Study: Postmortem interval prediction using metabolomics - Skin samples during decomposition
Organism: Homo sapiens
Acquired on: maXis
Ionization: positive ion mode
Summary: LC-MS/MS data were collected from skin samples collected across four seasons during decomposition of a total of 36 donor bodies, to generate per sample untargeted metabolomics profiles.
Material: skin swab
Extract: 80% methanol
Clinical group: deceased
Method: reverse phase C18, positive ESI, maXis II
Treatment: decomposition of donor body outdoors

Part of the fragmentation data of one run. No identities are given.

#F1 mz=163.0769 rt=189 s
```text
163.0788 1.00
105.0227 0.29
89.0383 0.11
79.0532 0.12
```

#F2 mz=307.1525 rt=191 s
```text
307.1506 1.00
305.2474 0.08
305.1089 0.04
303.0312 0.05
289.1374 0.04
287.0846 0.04
263.1169 0.04
257.0395 0.04
244.0219 0.04
227.1105 0.06
184.0435 0.05
181.0444 0.04
159.1163 0.04
107.0660 0.05
```

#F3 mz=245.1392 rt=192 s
```text
243.1280 0.47
227.1314 0.62
215.0172 0.51
211.1232 0.64
209.1293 1.00
209.0925 0.70
203.0324 0.78
200.2085 0.19
198.1859 0.60
163.1197 0.84
129.1170 0.71
129.0479 0.47
122.0631 0.79
99.0444 0.81
```

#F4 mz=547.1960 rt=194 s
```text
339.1006 0.03
338.1092 0.28
337.1047 1.00
333.1666 0.02
234.0730 0.02
233.1164 0.02
233.0797 0.12
```

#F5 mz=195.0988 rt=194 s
```text
195.0951 1.00
149.0764 0.08
115.9943 0.11
93.0657 0.08
```

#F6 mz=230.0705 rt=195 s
```text
230.0726 0.44
216.0230 0.11
215.0188 0.34
212.1017 0.13
207.0559 0.08
197.0114 0.41
181.0401 0.13
179.0026 0.15
160.9885 0.14
150.0664 0.28
149.0617 0.26
145.0178 0.09
106.0386 0.10
105.0340 1.00
```

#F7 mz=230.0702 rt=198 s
```text
216.0282 0.40
215.0244 1.00
212.0950 0.27
207.0498 0.18
197.0129 0.41
193.1254 0.18
178.9939 0.28
178.9795 0.24
170.0621 0.19
160.9896 0.20
150.0624 0.37
150.0400 0.20
106.0392 0.26
105.0291 0.90
```

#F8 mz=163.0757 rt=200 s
```text
163.0731 1.00
159.9507 0.08
123.1086 0.05
105.0285 0.40
80.0582 0.13
```

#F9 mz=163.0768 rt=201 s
```text
163.0778 1.00
152.9963 0.09
149.0603 0.07
145.1251 0.07
105.0307 0.47
```

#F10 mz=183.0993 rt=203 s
```text
183.0988 1.00
165.0941 0.55
164.1427 0.29
159.9666 0.40
159.9183 0.16
157.0226 0.19
155.1026 0.25
155.0408 0.23
147.0787 0.24
141.9605 0.22
140.9515 0.16
123.0834 0.77
123.0432 0.20
105.0583 0.18
```

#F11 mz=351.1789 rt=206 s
```text
349.2493 0.27
349.2048 0.32
349.1742 0.86
349.0955 0.24
333.2833 0.31
333.2059 0.50
307.1414 0.42
295.2263 0.29
294.1370 0.24
293.1318 0.57
291.1234 0.24
235.0916 1.00
207.0515 0.33
125.0956 0.33
```

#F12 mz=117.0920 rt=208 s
```text
117.0895 1.00
89.0594 0.17
87.0432 0.05
```

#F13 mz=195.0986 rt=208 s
```text
169.1215 1.00
150.1394 0.38
105.0271 0.90
99.0497 0.90
83.0501 0.80
```

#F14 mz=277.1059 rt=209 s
```text
273.0911 0.78
267.0427 0.65
261.8373 0.38
260.2258 0.65
243.1265 1.00
237.0822 0.67
218.1089 0.93
184.9498 0.20
179.0876 0.44
```

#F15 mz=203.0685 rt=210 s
```text
203.0647 1.00
178.9910 0.11
161.0964 0.12
160.0294 0.10
154.0998 0.11
140.1199 0.10
139.1110 0.16
139.0846 0.14
138.1332 0.14
123.0515 0.12
121.1061 0.14
121.0930 0.11
95.0887 0.13
86.8803 0.16
```

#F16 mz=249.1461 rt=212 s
```text
249.1448 1.00
247.0837 0.04
241.0440 0.07
230.1656 0.05
214.9959 0.03
214.1137 0.05
209.1156 0.03
179.0005 0.04
165.1181 0.05
155.0965 0.06
105.0375 0.06
```

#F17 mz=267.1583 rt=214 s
```text
249.1436 1.00
231.0959 0.33
225.0723 0.50
221.0802 0.62
209.1297 0.57
209.0964 0.30
207.0664 0.38
191.0616 0.41
178.0816 0.31
170.0594 0.49
169.0554 0.39
127.1104 0.56
107.0891 0.68
99.0542 0.46
```

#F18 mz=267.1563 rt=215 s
```text
261.0659 0.72
252.2029 0.54
251.1969 0.71
249.1580 0.78
248.1790 0.53
221.1564 0.54
209.1109 0.59
207.1242 0.56
180.1073 1.00
173.0681 0.66
172.0972 0.50
147.0730 0.63
101.0553 0.98
79.0558 0.62
```

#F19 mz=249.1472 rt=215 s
```text
231.1938 0.44
230.1314 0.47
215.0191 0.52
165.0945 1.00
165.0575 0.56
121.0686 0.49
95.0156 0.46
```

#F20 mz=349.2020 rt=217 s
```text
349.1987 1.00
347.2738 0.06
333.1944 0.07
301.0716 0.06
251.1047 0.06
245.1157 0.07
215.0099 0.07
211.1270 0.06
181.0756 0.07
163.0793 0.08
160.9915 0.07
157.1092 0.06
151.0949 0.08
97.0258 0.07
```

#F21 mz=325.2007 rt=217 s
```text
323.1693 0.67
323.1463 0.70
309.1858 0.65
307.2075 1.00
241.1687 0.61
227.0499 0.74
209.1565 0.72
195.0535 0.63
165.1011 0.57
165.0598 0.61
143.1124 0.57
123.0811 0.92
111.0831 0.62
99.0486 0.63
```

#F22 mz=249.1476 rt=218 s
```text
249.1446 1.00
233.1726 0.19
221.0822 0.11
215.0215 0.17
209.0273 0.17
188.0547 0.08
177.1623 0.09
176.0932 0.12
165.0648 0.14
161.0951 0.03
126.0905 0.12
```

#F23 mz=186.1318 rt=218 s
```text
186.1309 0.25
181.1189 0.16
169.1274 0.18
167.1150 0.25
167.0853 0.10
163.1136 1.00
151.0719 0.14
145.1081 0.14
132.9517 0.13
79.0167 0.16
```

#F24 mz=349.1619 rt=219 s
```text
347.1663 1.00
305.1700 0.61
301.0866 0.73
295.2280 0.81
293.1704 0.63
288.1619 0.71
277.0298 0.65
251.1980 0.68
233.0862 0.96
211.1416 0.63
204.0988 0.65
177.1262 0.71
167.0667 0.59
140.0656 0.62
```

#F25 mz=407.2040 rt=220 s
```text
405.2326 0.53
405.1803 1.00
387.1580 0.36
382.2752 0.39
339.2285 0.56
251.0998 0.43
244.0635 0.47
233.0816 0.82
223.0965 0.34
181.0397 0.34
166.8624 0.40
149.0509 0.40
138.0600 0.38
121.0867 0.42
```

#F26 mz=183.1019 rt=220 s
```text
183.0991 1.00
160.1543 0.03
159.9663 0.23
137.0909 0.14
113.9678 0.14
107.0771 0.25
106.0359 0.18
102.9458 0.22
```

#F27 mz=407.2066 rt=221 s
```text
407.2071 1.00
405.1915 0.52
357.2232 0.16
339.2346 0.15
307.1523 0.24
289.1388 0.14
276.1905 0.15
270.1585 0.14
251.1282 0.34
249.1166 0.16
243.0582 0.13
223.1254 0.13
189.1658 0.13
181.0829 0.15
```

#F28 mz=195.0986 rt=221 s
```text
136.0834 0.75
135.1302 0.65
134.1070 0.96
124.1135 1.00
```

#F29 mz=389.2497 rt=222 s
```text
389.2524 1.00
387.2539 0.07
387.1622 0.11
373.1871 0.13
369.1349 0.07
327.1538 0.06
244.0047 0.06
219.1452 0.06
205.1319 0.06
183.0866 0.07
167.0689 0.09
149.0292 0.08
109.0929 0.06
99.1046 0.07
```

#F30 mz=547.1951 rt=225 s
```text
339.0736 0.02
338.1081 0.17
337.1024 1.00
335.1860 0.04
233.0789 0.12
```

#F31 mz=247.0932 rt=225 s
```text
247.0930 1.00
241.0692 0.13
228.0786 0.12
223.0609 0.10
211.0614 0.11
173.0760 0.09
169.1057 0.12
165.0930 0.14
105.0351 0.11
95.0501 0.14
```

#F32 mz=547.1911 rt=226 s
```text
338.1100 0.16
337.1066 1.00
337.0349 0.04
335.1697 0.02
234.0860 0.02
233.0776 0.15
```

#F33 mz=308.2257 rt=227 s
```text
308.2256 1.00
306.2638 0.16
289.1654 0.16
273.1923 0.16
270.2202 0.16
246.0539 0.17
245.0511 0.16
223.1297 0.16
214.1046 0.15
211.1627 0.15
181.0897 0.15
173.0932 0.15
158.0478 0.15
99.0439 0.20
```

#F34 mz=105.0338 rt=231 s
```text
105.1215 0.05
105.0734 0.13
105.0572 0.06
105.0334 1.00
```

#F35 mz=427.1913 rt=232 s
```text
425.2077 1.00
424.2217 0.30
419.2056 0.28
413.3516 0.32
407.2484 0.52
366.1620 0.24
333.1310 0.23
271.1551 0.26
267.1586 0.25
263.1080 0.29
233.0744 0.24
211.1723 0.24
209.0680 0.25
182.1261 0.32
```

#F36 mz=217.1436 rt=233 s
```text
215.0234 0.33
204.0493 0.13
197.0161 0.41
160.9876 0.19
153.1207 0.16
152.1141 0.25
105.0375 1.00
```

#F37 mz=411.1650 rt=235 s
```text
411.1647 1.00
409.2343 0.09
377.2054 0.06
351.1531 0.07
285.0565 0.06
272.1271 0.06
271.1801 0.06
257.1149 0.06
231.0947 0.06
226.1075 0.06
183.1005 0.06
179.0209 0.06
157.1263 0.06
135.1152 0.06
```

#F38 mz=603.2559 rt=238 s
```text
367.1472 0.08
366.1378 0.14
365.1358 1.00
364.9767 0.04
363.1465 0.03
307.1328 0.03
263.1329 0.03
261.1106 0.23
243.0997 0.06
239.1230 0.03
235.0848 0.03
179.0002 0.03
97.0522 0.03
95.0484 0.03
```

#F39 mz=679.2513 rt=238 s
```text
367.1372 0.05
366.1365 0.23
365.1349 1.00
338.1132 0.07
338.0634 0.03
337.1015 0.53
337.0154 0.02
245.1532 0.03
177.0921 0.02
```

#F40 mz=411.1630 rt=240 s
```text
411.1642 1.00
409.2410 0.15
409.2112 0.09
358.2330 0.07
352.1443 0.13
303.1989 0.08
291.1353 0.09
262.1604 0.08
249.1478 0.07
233.0929 0.10
220.1509 0.06
200.0864 0.07
175.1030 0.07
127.0842 0.14
```

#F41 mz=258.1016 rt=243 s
```text
258.0992 0.62
241.1471 0.39
240.1401 0.21
239.1397 0.31
215.0272 0.36
209.0636 0.25
197.0111 1.00
193.1163 0.21
179.0069 0.30
165.0817 0.27
164.0788 0.86
163.0759 0.82
163.0406 0.23
105.0336 0.91
```

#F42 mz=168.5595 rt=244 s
```text
151.1098 0.18
130.9801 0.10
109.1051 0.17
105.0337 1.00
```

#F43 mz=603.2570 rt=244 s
```text
367.1434 0.05
367.0861 0.04
366.1421 0.27
366.0702 0.03
365.1354 1.00
262.1147 0.06
261.1120 0.24
```

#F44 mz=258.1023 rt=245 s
```text
258.1042 0.34
240.1314 0.32
239.1289 0.12
239.0814 0.11
233.0270 0.14
216.0133 0.12
215.0239 1.00
209.0454 0.12
197.0137 0.70
178.9812 0.42
164.0728 0.22
163.0762 0.38
160.9906 0.50
105.0355 0.20
```

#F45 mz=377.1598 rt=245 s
```text
319.0435 0.05
314.0980 0.06
313.0982 0.08
295.0878 0.31
295.0435 0.04
277.0707 0.07
259.0996 0.06
258.0995 1.00
249.0998 0.04
215.0239 0.13
197.0111 0.19
191.0620 0.09
179.0020 0.07
160.9916 0.11
```

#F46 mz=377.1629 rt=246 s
```text
313.0945 0.09
296.0901 0.04
295.0848 0.24
289.1307 0.03
277.0772 0.07
259.1084 0.04
258.1016 1.00
215.0215 0.09
197.0840 0.04
197.0137 0.09
191.0646 0.03
179.0022 0.06
160.9937 0.06
105.0339 0.06
```

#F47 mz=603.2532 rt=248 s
```text
387.1982 0.03
367.1456 0.02
366.1378 0.22
365.1352 1.00
365.0475 0.02
262.1102 0.06
261.1106 0.31
```

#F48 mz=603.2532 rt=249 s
```text
367.1401 0.05
366.1354 0.24
365.1367 1.00
291.1224 0.02
262.1155 0.03
261.1094 0.31
261.0683 0.04
259.0956 0.05
```

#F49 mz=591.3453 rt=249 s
```text
455.2692 0.04
365.1270 0.05
354.2222 0.17
354.1540 0.04
353.2309 0.79
353.1138 0.05
351.2137 0.11
351.1855 0.08
337.1016 0.05
262.1184 0.13
261.1108 1.00
259.0959 0.14
234.8040 0.04
233.0786 0.06
```

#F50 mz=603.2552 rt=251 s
```text
601.2863 0.02
411.0561 0.02
367.1393 0.03
366.1383 0.27
365.1390 1.00
337.1097 0.03
262.1078 0.05
261.1113 0.22
260.0931 0.02
259.0923 0.06
```

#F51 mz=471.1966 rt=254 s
```text
469.2510 0.07
456.2967 0.02
455.2534 0.03
453.2317 0.03
314.0091 0.02
263.1227 0.03
262.1140 0.22
262.0660 0.03
261.1094 1.00
261.0321 0.05
259.0918 0.04
234.0816 0.08
233.0783 0.36
229.1112 0.03
```

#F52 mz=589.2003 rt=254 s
```text
369.2233 0.11
365.1319 0.11
352.1914 0.12
338.1110 0.21
337.0995 1.00
275.0865 0.47
263.1124 0.12
261.1075 0.38
261.0573 0.13
211.1289 0.11
176.1119 0.13
167.1123 0.12
165.0829 0.12
109.0638 0.13
```

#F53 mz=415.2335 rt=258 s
```text
262.1116 0.33
261.1114 1.00
259.0699 0.12
245.1268 0.12
241.0096 0.12
227.1312 0.16
193.1150 0.13
189.1111 0.30
173.0704 0.12
153.0929 0.17
125.0968 0.28
111.0840 0.12
107.0759 0.13
97.1021 0.34
```

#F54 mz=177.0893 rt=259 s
```text
177.0903 1.00
136.1032 0.07
```

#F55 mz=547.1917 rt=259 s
```text
503.1642 0.03
386.1359 0.02
339.1154 0.03
339.0930 0.03
338.1000 0.18
338.0322 0.03
337.1012 1.00
309.1733 0.04
307.1641 0.05
261.1138 0.07
233.0778 0.16
228.1299 0.03
167.1087 0.03
154.0786 0.02
```

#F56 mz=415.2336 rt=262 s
```text
415.2361 1.00
413.2774 0.33
379.2542 0.19
377.2390 0.23
371.2472 0.20
295.1291 0.22
261.1037 0.78
236.1310 0.24
231.1301 0.20
189.1113 0.18
171.1061 0.19
144.1072 0.21
121.1031 0.22
101.0570 0.22
```

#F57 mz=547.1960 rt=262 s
```text
509.3203 0.02
339.1109 0.06
338.1154 0.17
338.0753 0.08
337.1617 0.02
337.1053 1.00
307.1517 0.04
261.1159 0.05
234.0260 0.02
233.0802 0.13
231.0984 0.03
```

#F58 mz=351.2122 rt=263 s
```text
351.2111 1.00
349.2001 0.12
349.1716 0.05
333.1956 0.07
306.1700 0.04
252.1175 0.04
251.1014 0.05
246.0775 0.05
233.0782 0.04
214.1013 0.04
195.1034 0.05
189.0944 0.04
171.0752 0.06
133.1025 0.06
```

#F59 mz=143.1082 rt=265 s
```text
143.1064 1.00
125.0985 0.08
97.1046 0.10
```

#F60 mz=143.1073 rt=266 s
```text
143.1095 1.00
137.0165 0.18
107.0844 0.14
101.0611 0.19
97.9697 0.15
```
